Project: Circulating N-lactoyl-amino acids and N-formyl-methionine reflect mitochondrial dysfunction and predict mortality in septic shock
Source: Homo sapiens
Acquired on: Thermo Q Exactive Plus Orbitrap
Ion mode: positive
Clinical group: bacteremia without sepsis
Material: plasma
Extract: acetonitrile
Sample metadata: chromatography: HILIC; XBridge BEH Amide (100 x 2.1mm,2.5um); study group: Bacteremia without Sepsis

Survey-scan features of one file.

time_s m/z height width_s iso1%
249 204.042 2.3e5 8 -
249 290.135 1.7e5 8 -
249 440.117 1.6e5 6 -
249 297.106 1.2e5 5 -
249 673.352 1.2e5 9 -
249 330.166 1.1e5 3 -
249 652.374 1.0e5 10 -
249 664.368 9.6e4 6 -
249 71.049 8.4e4 7 -
251 490.286 3.7e5 5 -
251 135.003 1.8e5 10 -
251 214.143 1.4e5 12 -
251 261.094 1.1e5 9 -
251 257.155 8.0e4 5 -
252 246.108 5.8e5 6 -
252 446.259 5.5e5 5 -
252 188.176 2.1e5 35 -
252 203.139 2.0e5 5 -
252 584.171 1.6e5 8 -
252 256.118 1.2e5 7 -
252 138.013 1.0e5 13 -
252 223.021 8.6e4 6 -
252 156.077 7.8e4 26 -
252 194.103 6.5e4 12 -
252 128.107 6.1e4 26 -
252 112.051 6.0e4 14 -
253 402.233 3.7e5 5 -
253 326.146 2.1e5 7 -
253 268.009 1.5e5 7 -
253 451.136 8.4e4 7 -
253 191.081 8.1e4 9 -
253 270.006 7.2e4 5 -
253 787.602 5.8e4 8 -
254 285.054 7.0e5 5 13
254 329.018 4.4e5 5 -
254 307.036 4.2e5 5 -
254 173.129 2.9e5 7 -
254 416.148 2.6e5 3 -
254 358.207 2.2e5 5 -
254 225.063 2.1e5 5 -
254 363.127 1.7e5 6 -
254 117.114 1.4e5 19 -
254 219.035 1.3e5 3 -
254 408.179 1.3e5 14 -
254 455.069 9.8e4 8 -
254 391.126 8.6e4 6 -
254 158.093 8.2e4 8 -
254 759.572 7.6e4 5 -
254 157.061 4.4e4 21 -
255 237.087 3.8e5 6 -
255 369.144 2.7e5 6 -
255 188.092 1.7e5 6 -
255 234.024 1.2e5 6 -
255 366.187 1.1e5 5 -
255 150.077 1.1e5 6 -
255 75.031 1.0e5 7 -
255 82.945 1.0e5 13 -
255 153.090 8.4e4 11 -
255 159.076 7.5e4 5 -
255 192.040 6.8e4 5 -
255 89.035 6.7e4 23 -
255 142.061 5.4e4 11 -
255 256.104 5.2e4 7 -
255 219.076 5.1e4 8 -
255 620.400 4.6e4 5 -
255 112.087 4.5e4 12 -
256 257.074 8.2e5 7 10
256 273.048 3.5e5 7 -
256 799.843 3.1e5 6 22
256 132.110 2.7e5 8 -
256 942.940 1.9e5 6 27
256 314.181 1.7e5 5 -
256 190.107 1.7e5 5 -
256 217.068 1.5e5 12 -
256 97.076 1.1e5 13 -
256 173.092 9.0e4 11 -
256 73.028 4.9e4 8 -
256 224.064 4.3e4 5 -
258 212.103 8.1e5 6 10
258 137.069 6.2e5 10 5
258 176.029 5.5e5 5 -
258 794.888 3.6e5 6 22
258 132.066 1.9e5 6 -
258 90.055 1.9e5 6 -
258 777.860 1.3e5 7 -
258 181.046 1.3e5 5 -
258 815.816 1.1e5 6 -
258 371.032 1.0e5 6 -
258 70.065 8.4e4 8 -
258 301.118 8.2e4 6 -
258 246.091 4.4e4 8 -
259 576.106 7.8e5 6 21
259 283.033 5.9e5 7 10
259 289.041 4.1e5 7 12
259 582.126 3.9e5 6 14
259 245.077 3.6e5 6 -
259 598.088 2.8e5 6 -
259 187.058 2.8e5 7 -
259 604.109 1.5e5 4 -
259 640.368 1.1e5 5 42
259 533.110 1.1e5 5 -
259 307.186 1.0e5 8 -
259 268.056 4.9e4 7 -
259 620.069 4.9e4 8 -
259 174.112 4.7e4 5 -
259 131.278 4.6e4 12 -
260 142.086 1.2e6 5 -
260 260.111 6.3e5 8 11
260 238.128 5.4e5 11 -
260 396.043 1.8e5 8 -
260 519.088 1.8e5 6 -
260 253.128 1.7e5 5 -
260 270.155 1.6e5 6 -
260 561.073 1.5e5 7 -
260 160.043 1.4e5 6 -
260 263.139 1.2e5 7 -
260 502.243 9.3e4 7 -
260 276.084 8.5e4 7 -
260 374.035 8.1e4 6 -
260 209.056 8.0e4 5 -
260 364.099 7.2e4 5 -
260 563.069 6.3e4 7 -
260 305.015 5.2e4 5 -
260 96.081 4.3e4 6 -
261 191.114 1.1e6 7 6
261 100.075 9.7e5 5 -
261 155.043 8.6e5 6 -
261 276.181 3.7e5 6 12
261 242.068 3.3e5 6 24
261 111.053 3.1e5 6 -
261 171.017 2.5e5 6 -
261 302.196 1.7e5 6 -
261 473.064 1.7e5 6 -
261 546.254 1.1e5 7 -
261 215.064 1.0e5 5 -
261 296.182 8.0e4 6 -
261 225.098 7.9e4 10 -
261 495.046 7.6e4 6 -
261 116.034 5.7e4 7 -
261 227.087 5.3e4 6 -
261 130.159 5.0e4 18 -
261 551.210 5.0e4 7 -
261 386.124 4.2e4 6 -
262 159.149 1.1e6 10 8
262 189.073 5.8e5 6 -
262 74.096 5.5e5 12 -
262 114.066 5.0e5 12 -
262 288.159 3.8e5 18 21
262 118.123 3.7e5 24 -
262 632.400 2.3e5 6 30
262 258.074 2.2e5 5 -
262 413.018 2.1e5 6 -
262 159.113 1.6e5 10 -
262 615.373 1.4e5 6 55
262 203.116 1.1e5 8 -
262 89.071 9.4e4 13 -
262 304.162 9.1e4 6 -
262 224.101 8.3e4 11 -
262 434.999 6.7e4 6 -
262 618.385 5.7e4 8 -
262 115.050 5.5e4 19 -
262 71.060 4.6e4 15 -
264 122.081 1.1e6 14 5
264 218.150 4.5e5 5 -
264 198.053 3.5e5 5 -
264 268.090 3.0e5 6 -
264 637.355 2.8e5 7 32
264 228.994 2.4e5 8 -
264 209.102 2.1e5 5 -
264 165.014 1.5e5 13 -
264 135.044 1.4e5 5 -
264 204.061 1.3e5 6 -
264 659.338 1.3e5 7 41
264 284.064 1.2e5 6 -
264 403.321 1.1e5 6 -
264 385.310 9.5e4 5 -
264 772.447 9.2e4 10 -
264 329.084 9.0e4 6 -
264 301.096 8.0e4 5 -
264 234.087 6.5e4 8 -
264 158.129 6.4e4 10 -
264 381.106 4.4e4 5 -
265 80.050 6.9e5 28 -
265 133.099 4.4e5 5 14
265 195.024 3.0e5 10 -
265 746.468 1.9e5 6 44
265 279.134 1.7e5 7 -
265 305.087 1.6e5 5 -
265 327.068 1.5e5 5 -
265 101.073 9.9e4 6 -
265 175.087 6.3e4 7 -
265 141.102 4.2e4 5 -
266 237.019 1.1e6 6 7
266 330.158 6.2e5 5 -
266 243.074 3.8e5 6 -
266 205.155 2.7e5 7 -
266 129.066 2.7e5 37 -
266 220.108 2.6e5 29 12
266 72.081 2.3e5 10 -
266 231.134 2.0e5 5 -
